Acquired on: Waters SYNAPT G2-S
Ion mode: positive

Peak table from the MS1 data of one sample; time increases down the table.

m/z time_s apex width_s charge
250.9001 286 2.9e3 238 -
151.9227 293 3.3e3 209 -
195.0994 301 1.7e4 16 -
195.9123 314 9.6e3 243 -
137.9879 314 9.1e3 267 -
191.9405 314 3.3e3 229 -
203.0634 317 3.6e3 16 -
268.9104 321 7.4e3 234 1
428.2296 321 7.1e3 16 1
208.9439 326 4.2e3 214 -
245.8946 329 3.8e3 217 -
167.9175 329 3.1e3 251 -
236.9389 329 2.8e3 243 -
233.0787 342 5.5e3 12 -
113.9640 346 9.6e3 346 1
466.2612 362 5.3e3 12 -
524.2629 362 4.5e3 17 -
229.1413 371 8.4e3 16 -
237.1097 374 2.0e4 34 -
496.2706 378 9.2e3 21 -
193.1203 383 9.3e4 21 -
756.5514 386 4.9e3 37 1
828.5511 391 1.2e4 21 1
780.5501 391 5.8e3 33 1
758.5667 391 5.2e3 38 1
832.5815 391 5.0e3 33 1
554.2453 395 6.0e4 17 1
560.2612 395 4.4e4 21 1
806.5669 395 2.4e4 38 1
569.2086 395 2.4e4 16 -
502.2584 395 1.5e4 12 -
250.6106 395 1.1e4 12 -
740.5199 395 7.5e3 132 1
267.0984 395 5.3e3 12 -
480.2768 400 6.2e5 17 1
462.2663 400 3.0e5 21 1
538.2794 400 2.5e5 26 1
498.2870 400 1.5e5 25 1
337.2523 400 3.7e4 16 -
520.2688 400 2.6e4 21 -
355.2627 400 2.0e4 16 1
450.2660 400 1.6e4 16 -
126.0223 400 1.1e4 16 -
319.2416 400 1.0e4 16 -
800.3966 400 8.7e3 12 2
574.2132 400 7.8e3 16 -
803.9045 400 7.5e3 16 -
551.1985 400 6.0e3 16 -
458.3619 400 5.1e3 30 -
813.3913 400 4.9e3 16 -
802.8989 400 4.6e3 12 -
793.9140 400 4.4e3 16 -
767.5376 400 4.2e3 132 -
534.2493 400 3.5e3 16 -
501.2879 400 2.9e3 21 -
830.3643 400 2.7e3 26 -
823.8779 400 2.7e3 16 -
496.2716 407 1.6e5 16 1
536.2636 407 9.8e4 16 1
478.2608 407 5.5e4 16 1
514.2818 407 4.8e4 12 -
558.2453 407 3.4e4 16 -
460.2504 407 3.0e4 16 1
552.2294 407 2.9e4 12 -
335.2371 407 1.3e4 12 -
407.2028 407 1.3e4 21 1
567.1939 407 7.7e3 26 -
353.2466 407 7.1e3 16 -
568.1989 407 7.0e3 12 -
331.2263 407 3.7e3 38 -
518.2533 412 1.3e4 21 1
503.2984 412 8.4e3 14 -
373.2547 421 6.3e3 17 -
461.2897 424 5.5e4 30 -
514.3086 424 4.2e3 38 -
544.2652 424 4.0e3 42 -
471.3088 429 2.6e4 12 1
417.2808 429 1.4e4 21 1
435.2886 429 1.1e4 21 -
453.2989 429 9.6e3 21 -
427.3203 429 8.1e3 30 -
549.3588 429 4.5e3 21 -
409.3084 429 3.7e3 38 -
221.1150 433 8.9e4 17 -
391.2084 433 5.2e4 17 1
489.3193 433 5.0e4 12 1
511.3013 433 4.0e4 12 -
261.1096 433 3.3e4 17 -
671.3378 433 9.8e3 25 1
505.3332 433 9.2e3 25 -
461.3069 433 9.0e3 25 -
183.1170 433 4.5e3 30 -
487.3027 433 4.0e3 35 -
395.2382 433 3.2e3 33 -
425.3040 433 2.7e3 43 -
355.2626 437 4.2e5 12 1
373.2729 437 2.9e5 12 1
431.2757 437 2.4e5 16 -
337.2522 437 8.8e4 30 1
319.2418 437 2.6e4 30 1
353.2472 437 2.1e4 16 -
465.2835 437 1.7e4 33 -
405.1875 437 1.6e4 21 -
429.2610 437 1.6e4 12 -
159.1172 437 1.6e4 16 -
375.2133 437 1.0e4 30 1
522.2832 437 9.6e3 33 1
371.2572 437 9.1e3 16 -
128.0624 437 8.2e3 30 -
389.2680 437 8.1e3 25 -
199.1481 437 7.8e3 30 -
145.1014 437 7.0e3 35 -
377.2291 437 6.9e3 21 1
335.2365 437 6.7e3 26 -
213.1638 437 6.7e3 25 -
173.1326 437 6.6e3 30 -
423.1980 437 6.5e3 21 -
185.1325 437 5.4e3 35 -
161.1325 437 4.9e3 21 -
131.0858 437 4.9e3 25 -
157.1013 437 4.7e3 35 -
141.0702 437 4.6e3 35 -
155.0857 437 4.5e3 30 -
147.1173 437 4.5e3 25 -
227.1796 437 4.4e3 25 -
115.0545 437 4.4e3 35 -
255.2107 437 4.3e3 38 -
309.2572 437 4.1e3 16 -
211.1483 437 4.1e3 35 -
197.1324 437 4.0e3 30 -
129.0695 437 3.9e3 30 -
152.0623 437 3.8e3 30 -
143.0857 437 3.8e3 30 -
245.1537 437 3.8e3 47 -
241.1951 437 3.8e3 16 -
169.1012 437 3.6e3 30 -
223.1481 437 3.5e3 30 -
225.1637 437 3.3e3 25 -
142.0777 437 3.2e3 30 -
237.1636 437 2.8e3 25 -
239.1791 437 2.8e3 30 -
153.0698 437 2.8e3 30 -
263.1632 437 2.7e3 59 -
247.1690 437 2.7e3 50 -
168.0812 437 2.7e3 33 -
295.2411 437 2.6e3 16 -
301.2157 437 2.6e3 35 -
215.1794 437 2.5e3 30 -
516.2974 442 1.6e4 30 1
485.2501 442 6.2e3 21 -
227.1429 442 5.8e3 33 -
463.3033 442 5.3e3 17 -
181.1227 442 3.1e3 21 -
462.2663 445 7.1e5 30 1
480.2768 445 2.4e5 30 1
538.2791 445 1.4e5 35 1
498.2869 445 7.8e4 30 1
560.2610 445 4.5e4 35 1
554.2455 445 4.5e4 35 1
520.2686 445 2.3e4 35 1
572.2167 445 2.0e4 35 1
457.3300 445 1.2e4 17 -
209.1326 445 1.1e4 30 -
359.2193 445 1.1e4 25 -
413.2654 445 1.1e4 35 1
439.3189 445 1.1e4 17 1
250.6106 445 1.0e4 35 2
280.1102 445 1.0e4 35 2
502.2580 445 9.9e3 30 1
570.2152 445 9.0e3 35 1
551.1978 445 9.0e3 30 1
484.2478 445 8.9e3 30 -
569.2098 445 7.9e3 30 -
281.1731 445 7.6e3 26 -
576.2326 445 6.6e3 30 1
259.5968 445 6.3e3 30 2
395.2540 445 5.5e3 25 -
365.1930 445 4.8e3 33 -
165.0702 445 4.0e3 30 -
126.0221 445 3.9e3 35 -
795.9229 445 3.7e3 17 1
421.3083 445 3.6e3 35 -
260.5951 445 3.5e3 25 -
249.1478 445 3.3e3 12 -
481.2401 445 3.2e3 25 2
253.1951 445 3.2e3 35 -
279.1099 445 3.1e3 35 -
231.1384 445 3.0e3 33 -
475.3402 445 2.9e3 50 -
536.1954 445 2.8e3 25 -
828.8956 445 2.8e3 21 -
536.2350 445 2.7e3 38 -
473.3243 450 5.6e4 17 -
455.3143 450 5.1e4 17 -
437.3041 450 2.8e4 26 -
411.3248 450 1.9e4 22 -
465.2660 450 9.4e3 17 -
447.3094 450 5.3e3 17 -
281.1079 450 4.3e3 35 2
475.3311 450 4.2e3 22 -
